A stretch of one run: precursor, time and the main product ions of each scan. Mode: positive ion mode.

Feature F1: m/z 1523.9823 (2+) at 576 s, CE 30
77.1865 40
81.0698 171
95.0857 171
101.8544 37
198.9742 294
260.9297 44
266.3151 36
267.0821 39
278.9407 847
296.9513 365
304.1990 129
304.2400 66
463.2155 43
463.7921 38
601.5168 209
627.5357 272
712.0790 61
879.4500 78
897.4554 241
905.4617 90
923.4816 305
925.4838 63
1523.9885 999

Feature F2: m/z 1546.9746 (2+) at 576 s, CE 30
84.5503 50
99.7153 50
102.8180 54
161.1160 52
221.8301 52
278.9385 77
300.9214 120
302.3010 55
304.2257 91
413.2333 51
461.2060 79
597.1919 239
598.1942 55
599.2111 216
619.1723 95
625.2247 74
627.6242 54
711.1810 56
901.4318 248
902.4229 249
927.4412 269
928.4466 106
930.4529 61
1119.1733 62
1546.9808 999
1560.0286 58

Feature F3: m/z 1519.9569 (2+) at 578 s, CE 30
70.4393 28
71.6278 33
89.9176 37
104.6215 30
108.7950 34
151.9314 31
183.8933 38
208.4052 30
213.5421 35
260.9298 64
278.9409 154
290.6319 29
300.9241 53
304.1855 63
304.2237 158
414.9788 37
437.6230 31
461.2045 114
463.2194 144
543.5512 31
597.1959 221
599.2098 270
619.1736 140
621.1961 141
712.6849 47
784.6801 28
799.4755 63
899.4153 67
901.4371 701
903.4435 154
1105.5094 38
1239.6976 65
1519.9528 999

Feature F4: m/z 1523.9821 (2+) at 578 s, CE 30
81.0699 220
93.0700 55
95.0856 178
107.0857 45
109.1008 57
147.1165 38
152.3648 41
185.2738 42
198.9749 430
256.6697 50
278.9407 992
296.9517 400
304.2212 183
461.2027 62
601.5173 274
627.5340 230
628.5388 50
723.1231 44
879.4468 176
897.4547 254
905.4608 83
923.4738 182
925.4775 60
944.4604 46
1031.2543 50
1523.9913 999
1545.9641 56

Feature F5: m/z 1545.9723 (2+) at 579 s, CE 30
73.2317 40
82.5762 39
90.8930 41
131.2181 66
174.4199 40
185.1406 44
232.8477 44
278.9402 84
304.2036 221
441.1741 47
461.2030 71
463.2216 72
597.1951 240
599.2117 166
619.1789 159
621.1942 55
625.2323 136
627.2359 48
899.4102 105
901.4354 418
927.4490 368
929.4670 145
1160.8687 47
1265.7257 57
1545.9740 999
2153.6719 49

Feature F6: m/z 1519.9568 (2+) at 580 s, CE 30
72.3204 55
87.2127 66
108.8587 59
158.3671 67
184.0242 65
185.6673 59
191.8139 70
278.9418 137
300.9240 80
304.2281 188
461.2087 99
463.2189 101
597.1965 145
599.2115 332
608.0068 66
619.1771 119
621.1942 254
659.3723 65
712.5886 104
899.4207 118
901.4360 870
907.6506 73
1519.9585 999
1980.2302 93
2528.6912 83

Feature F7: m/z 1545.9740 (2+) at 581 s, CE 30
71.7758 65
77.4143 58
91.0448 60
100.8164 73
104.6204 72
145.4165 62
278.9429 107
300.9222 82
304.1854 105
304.2216 208
597.1947 131
599.2123 127
621.1968 76
901.4230 304
927.4440 300
929.4540 85
1545.9629 999
2722.4609 90

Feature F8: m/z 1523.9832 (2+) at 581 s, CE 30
70.2316 56
80.5536 56
81.0700 93
95.0849 135
109.1011 81
141.2002 56
142.9476 68
157.0815 68
181.2380 60
198.9740 315
239.8517 70
278.9401 712
296.9517 364
304.1872 117
304.2267 194
342.2353 59
446.0929 62
461.2044 71
601.5119 131
627.5323 259
835.8677 62
879.4479 90
897.4525 250
923.4875 92
925.5042 72
1524.0022 999
2107.7649 78

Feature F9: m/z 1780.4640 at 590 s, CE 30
95.0860 70
165.5635 73
170.4108 62
212.5351 70
304.2064 486
673.1782 74
714.0569 78
875.7032 413
876.7119 258
901.7269 999
902.7261 933
927.7308 421
928.7390 354
1003.9700 83

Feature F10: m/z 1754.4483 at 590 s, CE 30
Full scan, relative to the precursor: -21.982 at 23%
100.6731 77
129.0465 79
179.0190 70
180.9108 71
186.5886 70
211.5683 68
275.0705 68
279.0668 66
304.2036 426
327.6514 79
369.9926 66
620.7537 68
875.7093 848
876.7159 822
901.7253 999
902.7219 987
1165.3188 78
1679.9341 74

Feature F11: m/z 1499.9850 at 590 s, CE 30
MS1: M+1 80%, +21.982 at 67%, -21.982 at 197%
81.0698 105
172.0528 81
198.9743 446
278.9400 999
296.9507 370
304.2000 317
304.2354 95
391.4482 96
463.2197 135
601.5140 209
603.5333 204
711.0161 127
879.4525 125
881.4612 134
897.4529 356
899.4741 201
1127.3121 100
1499.9875 681

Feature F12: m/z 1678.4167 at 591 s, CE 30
76.1354 84
89.1208 80
91.9109 89
100.6518 96
113.9640 93
134.7758 85
292.1761 87
304.2281 428
325.0200 89
698.2147 102
714.1462 124
875.6820 133
901.7294 688
902.7253 999

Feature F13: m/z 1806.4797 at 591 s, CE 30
184.3993 83
304.2229 286
458.1882 89
901.7284 999
902.7206 711
927.7363 946
928.7490 939
954.7608 110

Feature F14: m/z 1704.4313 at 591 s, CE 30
73.5099 105
84.7643 106
86.4444 98
95.0854 104
217.9383 104
266.0587 93
282.8432 115
304.2163 783
384.5073 119
449.0933 105
585.3513 112
714.2040 161
825.7001 172
901.7274 863
902.7248 802
927.7413 999
927.9126 143
928.7480 863

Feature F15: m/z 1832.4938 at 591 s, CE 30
98.1035 58
109.0640 55
120.6469 51
123.4099 57
151.6521 62
167.0879 51
252.0715 60
304.2081 286
349.0482 59
395.4130 58
649.4777 58
780.2567 64
901.7177 281
902.7169 132
927.7383 999
928.7493 872
953.7517 353
954.7556 388
1470.9497 56

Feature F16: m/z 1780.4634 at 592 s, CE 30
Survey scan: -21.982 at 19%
121.1009 43
304.2148 304
413.3317 45
467.5667 47
516.7802 47
621.4756 50
712.4758 66
712.6324 48
875.7027 216
876.6988 191
901.7268 975
902.7298 999
927.7332 270
928.7374 314

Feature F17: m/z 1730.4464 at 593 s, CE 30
83.8790 48
88.0589 45
90.5136 53
103.8923 45
110.3568 64
117.7760 52
128.7808 55
304.1910 105
304.2271 107
436.1817 59
675.0686 53
692.2479 58
711.0192 61
714.8492 61
825.6909 202
826.6845 101
901.7206 239
902.7200 332
927.7416 885
928.7449 999
953.7819 83
954.7518 96
1229.0060 56

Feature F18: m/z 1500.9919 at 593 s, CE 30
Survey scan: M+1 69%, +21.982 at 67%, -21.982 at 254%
81.0698 159
93.0702 106
94.1806 66
95.0856 152
149.5257 65
188.7723 57
198.9743 390
278.9405 789
296.9512 382
302.7905 69
304.2007 391
483.8069 77
601.5229 96
602.5161 95
603.5314 120
604.5388 126
879.4438 99
897.4495 88
898.4636 146
899.4727 111
900.4788 158
1500.9969 999

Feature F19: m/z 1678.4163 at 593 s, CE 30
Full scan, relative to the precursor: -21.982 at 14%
116.7347 174
228.5119 193
304.1906 362
875.7090 274
901.7170 999
902.7220 975
1496.4197 234

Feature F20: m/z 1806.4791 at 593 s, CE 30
74.7349 50
81.0700 53
100.5823 54
113.7030 49
204.3116 53
304.1942 168
388.4798 57
483.0438 54
518.2478 58
645.4861 82
648.4993 73
711.0252 64
862.0730 54
901.7237 899
902.7279 798
927.5629 68
927.7430 999
928.7484 890
1087.8588 55
1421.2332 57
1572.6912 60

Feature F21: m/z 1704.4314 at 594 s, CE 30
71.4040 59
80.2786 62
89.8756 57
95.0857 71
161.1752 59
202.1060 59
219.7172 64
304.2032 396
389.4695 69
402.8357 66
454.8379 61
534.0570 54
714.2526 79
825.6943 130
901.7257 933
902.7306 999
927.7320 298
928.7495 440

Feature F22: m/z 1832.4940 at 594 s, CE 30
81.0699 70
304.2200 290
350.1546 54
901.7220 93
902.7169 197
927.7371 974
928.7430 999
953.7542 265
954.7542 288

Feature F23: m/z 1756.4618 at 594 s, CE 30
108.1162 79
160.7086 74
162.3974 73
173.1608 71
186.5148 69
193.6368 79
226.7539 75
262.4840 76
304.1990 225
367.3865 76
382.8757 84
669.9662 98
711.0016 96
745.3675 87
851.7078 164
852.7067 306
927.7390 746
928.7487 999
953.7505 349
954.7538 294
1017.5649 91

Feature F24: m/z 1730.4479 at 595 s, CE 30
71.6649 46
109.8349 46
122.3642 46
132.6869 45
148.1303 55
149.8280 52
301.6414 62
304.1896 95
304.2293 150
713.9613 109
825.6914 78
826.6956 114
851.7024 104
852.7086 232
901.7226 414
902.7211 452
927.7413 776
928.7441 999
942.7011 53

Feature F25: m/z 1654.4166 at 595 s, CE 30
71.2365 176
75.7318 179
110.7890 165
229.5246 165
292.1920 163
304.2003 999
675.2947 174
713.7297 252
825.6865 369
851.6995 328
852.7115 729
1215.5820 187

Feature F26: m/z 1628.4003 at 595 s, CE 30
91.6657 213
106.3608 208
108.7930 179
130.0537 211
229.7691 228
304.2094 999
306.4691 211
825.6864 804
826.6979 333

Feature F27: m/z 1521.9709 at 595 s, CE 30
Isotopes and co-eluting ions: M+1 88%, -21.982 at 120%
101.6276 87
164.9294 96
196.5536 102
198.9748 127
226.0440 93
228.2727 100
242.0827 94
278.9388 375
300.9208 106
304.1994 332
314.4023 107
463.2186 442
486.4851 113
597.1954 124
599.2136 768
604.4973 99
621.1987 201
710.9550 161
901.4412 677
903.4437 516
1270.1343 104
1312.2158 117
1521.9684 999

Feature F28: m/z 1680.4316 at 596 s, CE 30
81.5877 61
223.4893 60
304.2013 308
304.2371 82
503.8927 71
519.2968 64
851.7095 764
852.7136 999
877.7238 142
878.7184 88
1092.3357 66

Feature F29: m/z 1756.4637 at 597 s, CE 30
81.0697 86
95.0863 86
101.0927 58
172.4421 84
188.4525 61
195.9115 69
304.1970 164
304.2307 121
711.0415 73
851.7068 373
852.7076 236
901.7222 133
927.7430 949
928.7435 999
953.7448 120
954.7473 152
1134.8578 71
1753.0751 77

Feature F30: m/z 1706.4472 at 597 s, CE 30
79.2083 56
81.0695 67
83.6314 55
95.0852 69
162.6693 76
304.1970 163
304.2306 120
533.6271 80
851.7063 657
852.7144 632
877.7250 999
878.7340 906
1005.0612 64

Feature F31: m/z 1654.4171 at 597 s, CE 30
80.3620 134
80.3879 155
80.7201 137
138.4175 161
304.2158 999
492.8089 160
528.7927 198
713.9739 148
714.1548 213
826.6986 312
851.7026 895
852.7158 558
927.5865 165
1432.5653 201

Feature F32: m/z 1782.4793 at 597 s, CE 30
83.3053 91
91.9623 97
98.4221 95
132.0604 91
152.6689 99
155.0771 97
163.0578 85
166.1731 93
199.6970 89
304.2078 570
313.8628 106
530.1335 122
710.9948 137
851.6927 188
852.7119 217
877.7205 454
878.7239 194
927.7400 966
928.7495 791
940.3630 107
953.7576 915
954.7596 999
1168.6219 132
1389.4375 104

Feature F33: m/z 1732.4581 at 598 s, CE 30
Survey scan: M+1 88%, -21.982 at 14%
87.8266 35
89.7000 37
95.0857 66
95.4734 42
97.5000 39
165.9801 41
192.2709 40
304.2147 236
597.4817 48
623.4918 47
851.7065 78
877.7234 999
878.0322 44
901.7103 67
902.7209 73
903.7318 271
928.7490 51

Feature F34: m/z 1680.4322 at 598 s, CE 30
75.8533 40
81.0703 46
105.7332 46
158.7358 51
181.4409 45
216.5380 42
255.7968 58
304.2257 101
710.9604 58
825.6931 90
826.6890 205
851.7102 999
852.7156 885
877.7289 411
878.7289 392
1128.4473 49

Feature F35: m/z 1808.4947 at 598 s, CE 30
85.6507 97
92.3777 96
194.4987 106
204.0448 97
304.2146 589
710.9813 126
778.6504 103
877.7173 204
878.7250 402
904.7388 151
927.7341 132
953.7564 999
954.7530 945
980.7578 217

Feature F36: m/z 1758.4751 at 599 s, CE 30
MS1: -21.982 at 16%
81.0699 57
83.0852 24
85.3626 21
97.5276 25
100.4118 38
180.7335 25
198.0646 23
304.1926 61
304.2328 46
319.7924 22
597.4731 25
621.4898 33
623.4994 47
877.7258 569
902.7207 50
903.7409 999
905.2404 31
928.7399 112
929.7452 37

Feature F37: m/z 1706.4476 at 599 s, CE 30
72.3967 36
81.0697 52
95.0854 160
103.8175 37
109.1009 50
126.7462 35
147.4869 28
304.2089 208
319.5793 33
320.2451 33
575.4977 43
595.4666 76
597.4893 124
598.4857 45
623.5062 40
714.0141 50
822.8842 34
826.6723 35
851.7088 644
852.7136 665
877.7255 915
878.7272 999
903.7352 75
904.7442 157
971.2607 42
1339.8644 40

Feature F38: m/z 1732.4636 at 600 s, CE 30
71.0854 24
81.0701 77
83.0853 26
93.0700 24
95.0858 30
97.5209 20
109.1007 21
152.1147 24
172.8917 21
180.1499 25
226.2225 24
304.1872 61
304.2300 99
575.5029 28
576.5104 25
594.2197 25
597.4860 42
621.4817 34
622.4808 27
623.4970 81
624.5007 24
714.1475 44
728.1885 23
851.7135 211
852.7109 200
877.5397 37
877.7272 966
878.7291 999
903.7394 394
904.7431 417
1297.7426 23
1526.5670 22

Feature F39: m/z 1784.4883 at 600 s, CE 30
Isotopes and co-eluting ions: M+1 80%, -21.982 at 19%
81.0703 28
87.7620 22
91.0537 23
95.0860 30
96.8252 24
107.0317 25
121.1007 29
147.4596 26
154.7806 23
165.0068 22
192.6246 27
210.6324 22
239.3641 27
246.9100 23
250.2130 25
304.2119 124
512.7947 26
595.4673 26
623.4936 87
878.7207 56
879.7335 40
903.7413 999
927.7341 50
928.7444 194
929.7470 119
954.7578 113
955.7609 46
1641.4243 31

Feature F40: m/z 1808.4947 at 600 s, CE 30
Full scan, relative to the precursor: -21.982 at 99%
74.8001 98
116.4375 91
148.5013 120
152.9115 93
186.0805 89
304.1899 313
304.2300 251
335.7884 96
370.8128 105
382.7285 101
713.9794 134
877.7259 197
878.7255 196
903.7426 152
904.7194 164
927.7385 587
928.7324 470
953.7588 997
954.7624 999

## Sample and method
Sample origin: Homo sapiens
Acquired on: Thermo Q Exactive HF hybrid Orbitrap
Sample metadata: genotype: HADHA mutant; time: 12 days; mass range: highmz; method: reversed phase C18, positive mode; treatment: fatty acid supplementation; material: iPSC-derived cardiomyocytes
Project: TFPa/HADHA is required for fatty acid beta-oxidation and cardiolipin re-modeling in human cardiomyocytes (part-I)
